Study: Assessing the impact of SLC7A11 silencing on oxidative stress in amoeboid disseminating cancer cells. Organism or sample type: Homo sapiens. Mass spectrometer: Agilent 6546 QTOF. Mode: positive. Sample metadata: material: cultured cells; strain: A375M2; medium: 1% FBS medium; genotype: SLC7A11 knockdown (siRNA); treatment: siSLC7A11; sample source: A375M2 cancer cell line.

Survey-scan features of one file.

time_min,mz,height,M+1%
8.54,304.885,6.1e3,-
8.55,155.080,1.0e4,-
8.55,118.927,8.4e3,-
8.55,136.930,7.9e3,-
8.55,414.839,5.6e3,-
8.55,176.979,5.3e3,-
8.57,246.933,1.4e4,-
8.57,239.966,9.0e3,-
8.60,618.197,2.1e4,-
8.60,859.242,1.6e4,68
8.60,1023.304,1.6e4,-
8.60,711.500,1.4e4,-
8.60,992.502,1.4e4,-
8.60,859.571,1.2e4,-
8.60,992.907,1.2e4,-
8.60,618.448,1.2e4,-
8.60,859.070,1.0e4,129
8.60,736.641,1.0e4,-
8.60,992.294,9.5e3,-
8.60,711.644,9.1e3,-
8.60,827.418,8.2e3,-
8.60,856.746,8.1e3,93
8.60,200.928,8.1e3,-
8.60,993.100,7.4e3,-
8.60,1028.092,6.7e3,-
8.60,992.103,6.5e3,-
8.60,848.926,6.3e3,-
8.60,1058.884,5.6e3,-
8.60,1058.495,5.5e3,-
8.60,865.563,5.4e3,-
8.60,261.142,5.2e3,-
8.62,987.705,2.0e4,-
8.62,853.250,1.8e4,-
8.62,852.750,1.8e4,138
8.62,829.915,1.7e4,89
8.62,1023.500,1.7e4,-
8.62,992.702,1.7e4,-
8.62,1023.098,1.7e4,29
8.62,1234.881,1.4e4,94
8.62,829.746,1.3e4,139
8.62,1023.700,1.3e4,-
8.62,1234.630,1.2e4,124
8.62,992.306,1.2e4,-
8.62,995.695,1.1e4,39
8.62,617.696,1.1e4,-
8.62,859.079,1.0e4,127
8.62,1031.088,1.0e4,-
8.62,711.786,9.8e3,-
8.62,992.897,9.7e3,-
8.62,1031.291,9.6e3,-
8.62,711.356,9.2e3,-
8.62,1240.374,8.5e3,-
8.62,995.890,8.3e3,-
8.62,1030.691,8.0e3,62
8.62,1027.896,7.9e3,-
8.62,852.584,7.8e3,85
8.62,1027.689,7.4e3,-
8.62,888.571,7.0e3,85
8.62,849.099,6.8e3,-
8.62,856.577,6.8e3,99
8.62,1022.896,6.8e3,97
8.62,996.095,6.7e3,85
8.62,827.587,6.6e3,-
8.62,888.407,6.3e3,117
8.62,996.291,6.3e3,-
8.62,1066.084,6.3e3,-
8.62,711.929,6.2e3,-
8.62,1030.681,6.2e3,80
8.62,1058.288,6.0e3,-
8.62,1027.490,5.9e3,-
8.62,1028.297,5.7e3,-
8.62,882.077,5.7e3,107
8.62,736.495,5.6e3,-
8.62,1035.282,5.5e3,-
8.64,1023.297,2.0e4,-
8.64,995.902,1.2e4,-
8.64,995.499,1.0e4,-
8.64,1030.889,1.0e4,42
8.64,1066.289,6.7e3,-
8.64,1058.694,5.9e3,-
8.64,1035.689,5.5e3,-
8.67,252.864,1.1e4,-
8.69,152.055,1.9e4,-
8.69,122.044,1.4e4,-
8.69,591.915,1.4e4,-
8.69,455.942,9.3e3,-
8.69,264.897,8.0e3,-
8.69,125.994,7.5e3,-
8.69,276.521,5.6e3,-
8.69,326.867,5.4e3,-
8.69,475.969,5.3e3,-
8.71,461.959,1.3e4,-
8.71,100.027,1.1e4,-
8.71,124.998,8.6e3,-
8.71,597.037,8.3e3,-
8.71,310.019,7.5e3,-
8.71,409.941,7.2e3,-
8.71,398.873,7.1e3,-
8.71,726.995,7.0e3,35
8.71,761.862,6.2e3,-
8.71,390.963,5.4e3,-
8.72,140.070,2.4e4,-
8.72,196.036,2.1e4,12
8.72,515.074,1.2e4,16
8.72,551.044,9.8e3,-
8.72,212.075,9.7e3,-
8.72,613.896,8.4e3,-
8.72,138.022,8.0e3,-
8.72,399.988,6.8e3,-
8.72,387.962,6.4e3,-
8.72,111.010,5.4e3,-
8.72,459.963,5.3e3,-
8.72,783.840,5.3e3,-
8.72,764.953,5.3e3,-
8.74,547.952,2.3e4,14
8.74,242.916,2.3e4,-
8.74,276.020,2.0e4,-
8.74,358.003,1.8e4,14
8.74,396.895,1.5e4,-
8.74,166.016,1.4e4,-
8.74,337.135,1.4e4,18
8.74,164.088,1.3e4,-
8.74,127.065,1.2e4,-
8.74,198.060,1.1e4,-
8.74,120.011,1.1e4,-
8.74,338.002,1.0e4,38
8.74,246.025,9.8e3,-
8.74,284.509,9.2e3,-
8.74,220.944,7.5e3,-
8.74,607.879,6.8e3,-
8.74,114.033,5.9e3,-
8.74,200.019,5.5e3,-
8.74,110.014,5.2e3,-
8.76,377.994,2.4e4,27
8.76,569.932,2.2e4,15
8.76,249.059,2.1e4,16
8.76,742.972,2.0e4,21
8.76,529.062,1.9e4,21
8.76,164.001,1.8e4,-
8.76,383.127,1.4e4,-
8.76,613.014,1.2e4,61
8.76,394.974,1.1e4,-
8.76,384.136,1.1e4,40
8.76,124.060,9.2e3,-
8.76,169.065,9.1e3,-
8.76,152.037,8.8e3,-
8.76,258.004,8.7e3,-
8.76,374.914,8.6e3,-
8.76,122.027,8.3e3,-
8.76,598.056,8.2e3,-
8.76,541.211,8.2e3,54
8.76,378.007,8.0e3,-
8.76,1012.911,6.4e3,36
8.76,353.100,6.3e3,-
8.76,153.056,5.6e3,-
8.76,136.006,5.2e3,-
8.77,585.900,1.3e4,-
8.77,844.261,8.6e3,126
8.77,177.062,7.9e3,-
8.77,375.982,7.8e3,-
8.77,557.187,6.7e3,-
8.77,844.929,6.5e3,-
8.77,110.975,6.3e3,-
8.77,755.120,6.0e3,48
8.77,571.910,6.0e3,-
8.77,562.089,5.7e3,-
8.77,1013.526,5.3e3,-
8.79,150.039,1.1e4,-
8.79,576.079,9.2e3,27
8.79,1013.317,8.3e3,-
8.79,771.098,7.6e3,-
8.79,1013.116,7.3e3,-
8.81,117.069,1.5e4,-
8.81,160.075,1.4e4,-
8.81,116.049,9.8e3,-
8.81,189.082,9.3e3,-
8.81,141.056,7.6e3,-
8.81,724.091,6.5e3,-
8.81,440.986,6.1e3,-
8.81,571.918,6.1e3,-
8.81,1013.514,6.0e3,-
8.81,227.078,5.9e3,-
8.81,103.053,5.8e3,-
8.81,462.968,5.7e3,-
8.81,456.952,5.5e3,-
8.81,131.072,5.5e3,-
8.81,1013.328,5.4e3,-
8.82,844.431,1.0e4,80
8.82,419.005,8.7e3,-
8.82,116.061,6.9e3,-
8.82,723.802,6.1e3,-
8.84,723.942,7.9e3,-
8.84,724.084,5.8e3,-
8.86,406.170,1.5e4,32
8.87,109.942,9.4e3,-
8.87,200.928,6.3e3,-
8.87,278.905,6.1e3,-
8.89,298.869,1.5e4,-
8.89,319.134,1.2e4,-
8.89,357.070,9.2e3,-
